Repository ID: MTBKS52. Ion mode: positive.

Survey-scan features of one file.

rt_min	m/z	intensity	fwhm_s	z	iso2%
12.89	144.981	9.1e0	4	-	-
12.89	598.481	2.0e0	6	-	-
12.90	243.892	2.3e1	8	-	-
12.90	394.359	8.2e0	7	-	-
12.90	102.129	4.1e0	5	-	-
12.90	102.012	3.8e0	4	-	-
12.91	274.862	1.0e1	2	-	-
12.91	109.976	5.1e0	3	-	-
12.91	127.966	3.0e0	4	-	-
12.92	101.508	8.1e0	4	-	-
12.92	455.128	4.1e0	3	-	-
12.93	117.963	1.6e1	3	-	-
12.93	165.987	1.5e1	4	-	-
12.93	128.954	1.4e1	4	-	-
12.94	429.325	1.5e1	5	-	-
12.94	100.013	1.1e1	3	-	-
12.94	101.512	1.0e1	12	-	-
12.94	182.199	4.1e0	3	-	-
12.94	669.159	2.0e0	5	-	-
12.95	143.959	3.8e1	3	-	-
12.95	145.963	1.8e1	4	-	-
12.95	142.995	9.8e0	4	-	-
12.95	335.263	3.0e0	4	-	-
12.95	111.742	2.0e0	5	-	-
12.96	110.021	3.1e1	32	-	-
12.96	101.014	8.1e0	5	-	-
12.96	103.965	2.0e0	3	-	-
12.98	153.972	1.0e1	5	-	-
12.99	158.965	3.5e1	21	-	-
13.00	223.996	2.2e1	3	-	-
13.00	101.072	1.5e1	9	-	-
13.01	115.971	2.5e1	3	-	-
13.01	108.019	5.1e0	4	-	-
13.01	489.166	2.0e0	6	-	-
13.01	114.019	7.1e0	4	-	-
13.01	155.974	4.1e0	8	-	-
13.02	140.998	2.7e1	6	-	-
13.02	341.262	1.1e1	4	-	-
13.02	149.983	8.1e0	5	-	-
13.03	112.522	3.0e1	5	-	-
